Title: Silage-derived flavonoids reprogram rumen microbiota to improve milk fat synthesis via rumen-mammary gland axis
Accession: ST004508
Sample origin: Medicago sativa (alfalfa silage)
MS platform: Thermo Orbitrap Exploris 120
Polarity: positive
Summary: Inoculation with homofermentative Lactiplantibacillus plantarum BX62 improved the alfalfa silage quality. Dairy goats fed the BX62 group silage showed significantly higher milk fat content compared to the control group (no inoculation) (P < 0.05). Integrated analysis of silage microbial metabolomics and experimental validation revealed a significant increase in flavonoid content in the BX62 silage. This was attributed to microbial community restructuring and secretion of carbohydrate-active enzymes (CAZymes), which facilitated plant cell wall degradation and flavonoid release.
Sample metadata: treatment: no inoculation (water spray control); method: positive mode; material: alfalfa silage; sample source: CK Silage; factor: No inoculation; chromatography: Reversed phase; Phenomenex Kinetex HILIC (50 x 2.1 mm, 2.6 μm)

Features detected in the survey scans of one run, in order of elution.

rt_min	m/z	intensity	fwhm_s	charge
4.43	368.279	2.7e6	3	1
4.43	450.321	1.6e6	5	-
4.43	325.273	7.8e6	11	1
4.43	85.076	6.5e6	1	-
4.43	457.367	5.1e6	3	1
4.43	503.355	2.6e6	3	1
4.43	455.277	2.0e6	6	-
4.43	439.357	1.7e6	4	1
4.43	185.132	1.7e6	4	-
4.43	76.039	1.6e6	1	-
4.43	378.263	1.5e6	11	-
4.43	481.373	1.4e6	3	-
4.43	482.288	1.2e6	4	-
4.44	307.263	5.1e6	6	1
4.44	193.158	4.5e6	3	-
4.44	498.400	3.6e6	3	1
4.44	460.306	1.7e6	4	1
4.44	569.275	1.7e6	3	1
4.44	458.290	1.2e6	6	-
4.45	257.190	9.5e6	6	-
4.45	327.253	6.2e6	4	1
4.45	309.242	6.2e6	5	-
4.45	201.164	4.1e6	3	1
4.45	499.376	3.1e6	3	1
4.45	203.143	3.0e6	3	-
4.45	290.211	2.7e6	7	-
4.45	221.153	2.3e6	4	-
4.45	625.408	2.0e6	3	1
4.45	425.289	1.8e6	6	-
4.45	328.247	1.7e6	4	-
4.45	213.148	1.6e6	4	-
4.45	395.277	1.6e6	8	-
4.45	259.205	6.3e6	4	1
4.45	373.235	3.9e6	3	1
4.45	291.232	3.2e6	4	-
4.45	655.276	2.6e6	3	1
4.45	661.427	2.3e6	9	1
4.45	281.172	2.0e6	3	-
4.45	403.245	1.9e6	3	-
4.45	259.190	1.8e6	3	-
4.45	241.195	1.7e6	4	-
4.45	376.217	1.5e6	5	-
4.45	103.112	1.3e6	100	-
4.46	345.203	7.7e6	3	1
4.46	375.250	6.2e6	3	1
4.46	571.436	3.8e6	3	1
4.46	382.265	3.1e6	3	-
4.46	305.211	2.8e6	3	-
4.46	625.266	2.7e6	4	-
4.46	324.225	2.1e6	3	-
4.46	397.211	2.0e6	3	-
4.46	789.439	1.7e6	4	1
4.46	899.500	1.5e6	4	1
4.46	663.444	1.5e6	6	-
4.46	507.329	1.4e6	3	-
4.46	405.224	1.4e6	3	-
4.46	637.405	1.2e6	2	-
4.46	407.277	5.2e6	6	-
4.46	424.305	1.8e6	5	-
4.46	433.292	1.7e6	3	-
4.46	615.484	1.7e6	3	1
4.46	362.267	1.6e6	4	-
4.46	392.256	1.6e6	4	-
4.46	471.347	1.5e6	5	-
4.46	409.343	1.5e6	3	-
4.46	447.271	1.4e6	5	-
4.46	653.438	1.2e6	4	-
4.47	569.420	3.9e6	2	1
4.47	209.153	3.9e6	5	1
4.47	247.206	2.1e6	6	-
4.47	565.245	1.6e6	3	1
4.47	339.271	1.3e6	4	-
4.47	597.452	1.2e6	2	-
4.48	99.055	4.5e6	2	-
4.48	633.494	3.6e6	3	1
4.48	655.477	2.5e6	3	1
4.48	429.261	2.2e6	3	1
4.48	633.415	1.8e6	7	1
4.49	597.369	5.0e6	2	1
4.49	448.303	2.6e6	3	1
4.49	426.321	2.1e6	5	1
4.49	299.258	2.1e6	6	-
4.49	611.285	1.5e6	6	1
4.49	437.374	1.4e6	2	-
4.50	88.608	1.3e6	4	-
4.50	209.111	9.0e6	3	1
4.50	587.343	8.8e6	2	1
4.50	343.284	4.9e6	6	1
4.50	311.258	3.9e6	9	-
4.50	304.160	2.8e6	3	-
4.50	171.059	2.4e6	3	-
4.50	195.095	2.4e6	3	-
4.50	227.121	2.2e6	3	-
4.50	328.241	1.7e6	2	1
4.51	282.178	2.8e6	3	-
4.51	597.307	1.9e6	3	1
4.51	314.342	1.6e6	5	-
4.51	460.328	1.5e6	3	1
4.51	743.436	1.3e6	7	-
4.51	559.382	1.2e6	2	-
4.52	103.086	3.9e6	5	-
4.52	353.268	3.2e6	8	-
4.52	392.279	2.2e6	4	1
4.52	417.279	1.5e6	10	-
4.53	623.250	9.9e6	3	1
4.53	301.141	7.3e6	3	1
4.53	279.159	7.1e6	3	1
4.53	313.274	5.5e6	4	1
4.53	556.442	4.8e6	3	1
4.53	76.039	4.3e6	8	-
4.53	263.237	3.4e6	4	1
4.53	561.397	3.3e6	3	1
4.53	309.279	3.0e6	3	1
4.53	539.415	2.2e6	3	1
4.53	295.263	2.0e6	4	-
4.53	101.071	1.7e6	12	-
4.53	83.060	1.6e6	10	-
4.53	567.260	1.4e6	5	1
4.53	318.240	3.4e6	3	1
4.53	149.023	3.3e6	3	-
4.53	320.256	2.5e6	3	1
4.53	345.300	1.6e6	3	-
4.54	400.306	3.7e6	6	1
4.54	359.279	2.0e6	3	-
4.54	567.403	1.4e6	7	-
4.55	263.200	9.0e6	3	1
4.55	376.284	6.6e6	4	1
4.55	344.278	3.1e6	4	-
4.55	470.348	2.9e6	4	-
4.55	277.180	2.7e6	3	-
4.55	428.300	2.5e6	4	1
4.55	454.316	2.3e6	4	-
4.55	331.284	2.2e6	4	-
4.55	1091.539	1.9e6	6	1
4.55	258.193	1.8e6	3	-
4.55	295.190	1.8e6	6	-
4.55	336.251	1.7e6	7	-
4.55	397.294	1.7e6	9	-
4.55	271.242	1.5e6	3	-
4.55	416.277	1.3e6	4	-
4.55	1069.557	9.3e6	6	1
4.55	467.348	4.6e6	3	1
4.55	201.148	3.0e6	4	-
4.55	217.159	2.8e6	3	-
4.55	442.316	2.5e6	4	1
4.55	239.179	2.2e6	3	-
4.55	350.239	1.5e6	5	-
4.55	189.164	1.4e6	4	-
4.55	199.148	1.3e6	4	-
4.56	347.258	2.7e6	8	1
4.56	370.295	2.2e6	5	1
4.56	440.300	1.7e6	4	-
4.56	654.530	1.3e6	4	1
4.56	419.240	4.1e6	3	1
4.56	265.216	2.7e6	4	-
4.56	414.285	2.2e6	4	-
4.56	293.247	1.9e6	8	-
4.56	456.333	1.7e6	4	-
4.56	658.510	1.7e6	3	1
4.56	627.281	1.5e6	3	1
4.57	227.164	7.0e6	3	1
4.57	241.180	5.6e6	4	1
4.57	325.237	5.2e6	5	1
4.57	181.122	4.2e6	4	1
4.57	379.224	2.2e6	4	-
4.57	383.257	1.4e6	7	-
4.58	380.278	2.7e6	3	1
4.58	195.138	2.3e6	5	-
4.58	617.423	1.9e6	5	-
4.58	383.279	1.7e6	4	-
4.58	144.138	1.4e6	5	-
4.58	655.456	1.3e6	4	-
4.58	237.185	1.3e6	8	-
4.58	375.193	1.3e6	3	-
4.58	259.205	5.4e6	10	1
4.58	666.530	2.8e6	4	1
4.58	372.274	2.3e6	7	-
4.58	653.439	2.2e6	3	1
4.58	664.515	1.2e6	2	-
4.59	179.143	9.8e6	3	1
4.59	436.306	2.7e6	3	1
4.59	612.468	1.2e6	3	1
4.60	333.182	5.1e6	4	-
4.60	377.230	4.7e6	5	1
4.60	307.188	3.0e6	4	1
4.60	565.245	2.6e6	3	-
4.60	285.206	2.5e6	3	-
4.60	418.305	2.1e6	3	-
4.60	470.384	2.1e6	4	1
4.60	273.206	1.9e6	3	-
4.60	419.277	1.5e6	13	-
4.60	385.342	1.4e6	4	-
4.60	329.269	1.3e6	4	-
4.60	355.248	1.3e6	4	-
4.60	668.545	1.7e6	4	1
4.60	341.211	1.2e6	3	-
4.61	406.295	6.6e6	5	1
4.61	622.504	5.1e6	3	1
4.61	405.261	4.8e6	6	1
4.61	597.458	3.2e6	3	1
4.61	611.250	1.2e6	3	1
4.61	386.291	1.2e6	4	-
4.61	374.290	9.0e6	3	1
4.61	337.273	7.7e6	6	1
4.61	614.484	6.1e6	3	1
4.61	404.301	5.2e6	3	1
4.61	611.428	5.1e6	4	1
4.61	619.440	4.5e6	3	1
4.61	557.457	4.0e6	3	1
4.61	434.311	3.2e6	3	-
4.61	428.277	2.0e6	3	1
4.61	241.195	1.7e6	8	-
4.61	570.421	1.6e6	3	-
4.62	340.284	5.6e6	4	1
4.62	430.293	4.0e6	4	1
4.62	356.316	2.6e6	4	1
4.63	388.306	7.1e6	3	1
4.63	249.221	2.8e6	3	-
4.63	389.266	2.7e6	4	-
4.63	963.492	3.7e6	5	1
4.63	439.357	2.9e6	7	1
4.63	344.316	2.1e6	5	-
4.63	435.272	1.7e6	4	-
4.63	553.281	1.4e6	4	1
4.63	526.394	1.3e6	3	1
4.64	310.237	8.1e6	5	1
4.64	716.552	2.4e6	4	1
4.64	721.507	1.4e6	4	1
4.64	203.179	2.6e6	4	-
4.64	354.263	2.5e6	3	1
4.65	74.060	3.1e6	3	-
4.65	457.368	2.8e6	4	1
4.65	409.274	1.9e6	5	-
4.66	411.310	1.3e6	11	-
4.66	638.461	1.2e6	10	-
4.66	323.222	7.8e6	3	1
4.66	309.279	7.5e6	4	1
4.66	345.203	4.6e6	3	1
4.66	349.273	3.7e6	6	-
4.66	258.243	2.0e6	3	-
4.66	396.311	1.7e6	5	-
4.67	219.174	9.1e6	3	1
4.67	352.284	4.8e6	3	1
4.67	261.221	3.7e6	3	1
4.67	423.272	2.5e6	3	-
4.67	289.216	2.5e6	4	1
4.67	277.180	2.5e6	3	-
4.67	322.236	2.0e6	6	-
4.67	446.288	1.9e6	5	-
4.67	345.183	1.7e6	3	-
4.67	581.458	1.6e6	3	1
4.67	453.319	1.4e6	3	-
4.67	314.269	3.8e6	3	1
4.67	403.232	2.9e6	3	1
4.67	425.215	2.8e6	3	-
4.67	335.198	2.2e6	3	-
4.67	554.514	2.2e6	28	-
4.67	547.361	1.3e6	16	-
4.68	241.180	6.2e6	3	1
4.68	489.319	1.5e6	3	-
4.69	672.525	8.0e6	3	1
4.69	386.327	7.4e6	4	1
4.69	299.258	6.6e6	3	1
4.69	367.263	5.1e6	3	1
4.69	677.481	4.9e6	3	1
4.69	639.245	4.6e6	2	1
4.69	655.499	4.4e6	3	1
4.69	375.251	3.2e6	3	1
4.69	201.148	2.9e6	4	-
4.69	349.252	2.9e6	3	1
4.69	421.293	2.6e6	4	-
4.69	283.227	2.5e6	4	-
4.69	643.418	2.4e6	8	1
4.69	355.284	1.7e6	4	-
4.69	361.273	1.7e6	5	-
4.69	163.123	1.5e6	62	-
4.69	430.317	1.5e6	6	-
4.69	343.284	7.3e6	4	1
4.69	298.274	6.1e6	4	1
4.69	280.263	4.7e6	4	1
4.69	339.289	4.1e6	6	-
4.69	245.226	4.0e6	3	1
4.69	377.305	2.5e6	4	-
4.69	320.256	2.4e6	4	-
4.69	398.290	2.3e6	6	-
4.69	403.246	2.2e6	6	1
4.69	377.267	2.2e6	9	-
4.69	409.294	2.1e6	10	-
4.69	400.342	2.0e6	4	1
4.69	433.293	2.0e6	4	1
4.69	645.433	2.0e6	7	1
4.69	454.353	2.0e6	3	-
4.69	491.373	1.8e6	4	1
4.69	923.500	1.8e6	6	1
4.69	423.310	1.7e6	7	-
4.69	422.290	1.6e6	9	-
4.69	438.321	1.6e6	3	-
4.69	394.294	1.6e6	4	-
4.70	593.276	8.5e6	3	1
4.70	388.342	1.7e6	4	-
4.70	418.293	1.3e6	4	1
4.71	76.039	2.7e6	5	-
4.71	774.593	2.8e6	3	1
4.71	757.566	1.6e6	3	1
4.71	779.549	1.5e6	3	1
4.72	440.280	3.6e6	4	1
4.72	87.091	1.7e6	2	-
4.72	145.133	1.4e6	2	-
4.72	657.398	1.3e6	6	-
4.72	410.327	4.6e6	3	-
4.72	629.237	4.6e6	3	1
4.72	344.278	4.3e6	3	1
4.72	287.222	3.2e6	3	1
4.72	392.316	3.1e6	7	1
4.72	309.204	2.3e6	3	-
4.72	639.282	2.2e6	4	1
4.72	372.311	2.1e6	5	-
4.72	354.263	2.0e6	3	-
4.72	449.287	1.4e6	4	-
4.72	876.663	1.2e6	4	1
4.73	74.060	2.3e6	3	-
4.74	639.318	2.7e6	3	1
4.74	464.277	1.3e6	4	1
4.74	251.237	1.3e6	3	-
4.74	394.308	2.7e6	3	-
4.74	372.274	2.2e6	8	-
4.74	599.411	1.4e6	23	-
4.75	375.268	8.1e6	3	1
4.75	344.256	6.7e6	3	1
4.75	595.256	5.7e6	4	1
4.75	610.270	4.4e6	7	-
4.75	388.306	4.0e6	5	1
4.75	432.310	3.1e6	4	1
4.75	349.237	1.7e6	4	-
4.75	397.274	1.3e6	8	-
4.75	635.415	1.3e6	6	-
4.76	393.279	8.0e6	3	1
4.76	730.568	7.7e6	3	1
4.76	713.541	4.5e6	4	1
4.76	735.523	3.9e6	3	1
4.76	437.266	3.0e6	3	1
4.76	311.258	1.5e6	3	-
4.76	341.284	1.3e6	3	-
4.76	811.447	2.1e6	7	-
4.76	607.204	2.0e6	3	-
4.76	417.299	1.5e6	9	-
4.76	459.383	1.3e6	4	-
4.76	383.331	1.3e6	3	-
4.77	85.076	9.4e6	1	-
4.77	832.635	3.3e6	3	1
4.77	341.268	2.9e6	3	1
4.77	795.453	1.3e6	5	1
4.77	837.590	1.8e6	4	1
4.77	348.289	1.7e6	2	-
4.77	378.299	1.3e6	3	-
4.78	420.274	6.8e6	3	1
4.78	359.198	6.1e6	3	1
4.78	551.265	5.1e6	3	1
4.78	653.297	4.4e6	3	1
4.78	408.310	3.0e6	5	1
4.78	249.185	3.0e6	3	-
4.78	241.195	2.6e6	4	-
4.78	436.306	2.4e6	6	-
4.78	287.237	1.6e6	4	-
4.78	201.164	1.6e6	3	-
4.78	815.608	1.5e6	4	1
4.78	419.315	1.4e6	9	-
4.78	203.143	1.2e6	3	-
4.78	934.702	1.2e6	3	1
4.79	303.232	9.6e6	3	1
4.79	259.205	8.4e6	3	1
4.79	361.235	7.0e6	6	1
4.79	330.300	6.7e6	3	1
4.79	663.460	6.2e6	2	1
4.79	172.133	5.4e6	5	-
4.79	368.316	5.2e6	4	-
4.79	257.190	4.4e6	3	1
4.79	701.351	3.5e6	6	-
4.79	627.499	2.9e6	2	1
4.79	452.337	2.1e6	3	-
4.79	255.195	1.8e6	3	-
4.79	209.153	1.8e6	3	-
4.79	74.096	1.2e6	27	-
4.79	696.395	3.5e6	6	1
4.79	361.214	2.4e6	3	1
4.79	459.346	2.1e6	4	2
4.79	263.201	1.9e6	4	-
4.79	318.243	1.6e6	5	-
4.80	278.248	6.1e6	3	1
4.80	576.499	3.6e6	12	1
4.80	334.310	2.6e6	3	1
4.80	310.274	2.1e6	3	-
4.80	128.143	1.9e6	37	-
4.80	435.309	1.6e6	6	-
4.80	391.283	1.6e6	5	-
4.80	510.378	1.5e6	4	2
4.80	431.352	1.2e6	12	-
4.80	336.253	9.1e6	5	1
4.80	291.232	5.4e6	5	1
4.80	441.337	5.2e6	3	1
